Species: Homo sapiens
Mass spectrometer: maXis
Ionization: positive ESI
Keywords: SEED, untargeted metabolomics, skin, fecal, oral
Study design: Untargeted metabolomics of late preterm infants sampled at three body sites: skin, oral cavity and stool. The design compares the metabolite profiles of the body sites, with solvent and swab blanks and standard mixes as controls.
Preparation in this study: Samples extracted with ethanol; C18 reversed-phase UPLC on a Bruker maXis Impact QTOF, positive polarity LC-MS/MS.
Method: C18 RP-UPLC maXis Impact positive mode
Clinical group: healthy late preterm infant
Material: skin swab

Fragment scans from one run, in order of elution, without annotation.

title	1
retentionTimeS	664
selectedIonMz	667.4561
Peak  Ion m/z  I(rel)
1  175.136  2
2  371.237  2
3  380.245  3
4  380.759  2
5  389.251  4
6  390.255  2
7  409.265  6
8  438.290  5
9  438.786  3
10  447.293  4
11  467.312  2
12  496.340  3
13  503.330  2
14  505.337  4
15  525.861  2
16  563.384  2
17  621.429  4
18  667.456  100

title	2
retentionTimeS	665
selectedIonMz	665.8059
Peak  Ion m/z  I(rel)
1  175.134  50
2  342.222  34
3  380.248  41
4  389.255  45
5  390.264  28
6  409.270  100
7  437.288  24
8  438.288  56
9  438.799  25
10  447.296  57
11  448.301  34
12  467.311  96
13  496.336  29
14  496.837  38
15  505.334  41
16  525.357  37
17  525.864  35
18  554.377  44
19  563.381  46
20  621.425  44
21  662.455  29
22  663.464  32

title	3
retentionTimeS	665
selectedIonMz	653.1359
Peak  Ion m/z  I(rel)
1  108.087  12
2  115.076  6
3  117.089  16
4  166.124  4
5  175.133  7
6  177.120  4
7  195.150  6
8  233.176  4
9  273.170  4
10  337.108  100
11  338.111  22
12  389.256  7
13  429.285  6
14  447.295  6
15  505.333  7
16  563.380  5
17  621.420  6
18  649.800  4

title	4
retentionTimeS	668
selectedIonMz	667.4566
Peak  Ion m/z  I(rel)
1  117.090  2
2  174.074  2
3  175.136  3
4  186.125  1
5  232.115  2
6  249.067  1
7  331.216  2
8  351.227  2
9  380.245  2
10  389.256  3
11  409.267  3
12  409.774  2
13  438.290  5
14  447.296  6
15  448.305  2
16  467.307  4
17  467.815  1
18  496.332  3
19  496.831  2
20  505.339  3
21  506.336  1
22  525.353  2
23  563.382  2
24  564.379  1
25  612.416  1
26  621.426  3
27  622.432  1
28  667.457  100

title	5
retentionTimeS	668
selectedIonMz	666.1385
Peak  Ion m/z  I(rel)
1  117.093  41
2  157.108  27
3  174.074  36
4  203.096  24
5  215.148  24
6  232.116  47
7  313.197  27
8  331.219  30
9  371.244  25
10  380.246  78
11  389.252  80
12  409.268  85
13  409.776  57
14  438.295  57
15  438.791  48
16  447.293  91
17  467.309  100
18  467.817  47
19  496.331  71
20  496.836  39
21  505.342  82
22  525.355  56
23  554.376  41
24  554.871  29
25  563.380  72
26  564.382  31
27  621.415  64
28  622.426  27

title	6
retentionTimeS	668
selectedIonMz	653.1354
Peak  Ion m/z  I(rel)
1  99.082  10
2  108.085  21
3  115.076  14
4  117.091  14
5  137.101  5
6  157.126  8
7  166.128  12
8  175.135  16
9  176.135  5
10  224.170  5
11  233.179  11
12  291.225  5
13  337.107  100
14  338.112  15
15  389.260  11
16  447.294  14
17  487.330  4
18  505.335  10
19  506.333  5
20  563.377  7
21  621.421  6

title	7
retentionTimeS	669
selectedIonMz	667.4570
Peak  Ion m/z  I(rel)
1  117.088  1
2  174.072  1
3  186.125  1
4  233.177  1
5  313.200  2
6  351.226  1
7  371.241  1
8  380.246  3
9  380.753  1
10  389.252  4
11  409.269  5
12  409.769  1
13  438.291  3
14  438.790  3
15  447.290  3
16  467.310  4
17  467.815  2
18  496.333  4
19  496.833  1
20  503.327  1
21  505.334  3
22  525.351  1
23  554.372  2
24  554.880  1
25  563.380  3
26  583.398  1
27  621.421  3
28  667.458  100

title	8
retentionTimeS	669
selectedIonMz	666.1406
Peak  Ion m/z  I(rel)
1  117.092  26
2  157.106  27
3  174.072  22
4  175.136  41
5  186.126  27
6  233.176  29
7  313.200  31
8  351.226  30
9  371.243  27
10  380.248  64
11  389.255  71
12  409.270  92
13  409.771  32
14  438.291  100
15  438.791  27
16  447.299  67
17  448.307  21
18  467.304  52
19  467.813  33
20  496.333  57
21  505.337  72
22  525.355  45
23  525.853  25
24  554.371  22
25  563.386  46
26  583.389  24
27  603.410  26
28  621.423  76

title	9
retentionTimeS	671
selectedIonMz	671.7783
Peak  Ion m/z  I(rel)
1  108.085  2
2  117.089  2
3  174.078  3
4  203.101  2
5  261.140  3
6  286.884  5
7  288.885  2
8  505.337  2
9  621.422  3
10  667.444  2
11  667.796  15
12  668.000  2
13  668.126  100
14  668.460  73
15  668.795  38
16  669.128  10
17  669.429  2
18  669.469  3

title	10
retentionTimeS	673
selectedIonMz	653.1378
Peak  Ion m/z  I(rel)
1  59.051  6
2  79.065  5
3  99.080  7
4  108.087  19
5  115.074  4
6  117.092  14
7  137.105  12
8  157.122  10
9  166.129  5
10  175.133  15
11  186.126  12
12  195.147  8
13  233.175  7
14  313.196  6
15  337.106  100
16  338.109  18
17  389.265  12
18  447.288  8
19  487.335  5
20  505.331  7
21  563.375  7

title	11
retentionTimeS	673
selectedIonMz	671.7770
Peak  Ion m/z  I(rel)
1  117.090  2
2  286.886  7
3  288.878  3
4  291.151  2
5  365.144  2
6  423.193  3
7  505.342  3
8  563.379  2
9  621.435  3
10  667.790  17
11  668.045  4
12  668.126  100
13  668.460  70
14  668.793  36
15  669.128  9
16  669.419  2
17  669.458  4

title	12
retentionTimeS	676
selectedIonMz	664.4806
Peak  Ion m/z  I(rel)
1  117.090  84
2  175.135  41
3  186.124  31
4  313.203  43
5  331.220  40
6  351.226  45
7  380.256  31
8  380.750  46
9  389.254  98
10  409.269  84
11  409.767  39
12  438.291  100
13  438.795  33
14  447.293  87
15  467.308  79
16  467.811  32
17  495.268  50
18  496.329  74
19  496.829  34
20  505.341  68
21  506.340  30
22  525.352  39
23  525.853  56
24  554.377  35
25  563.381  84
26  564.374  38
27  607.391  44
28  621.425  81
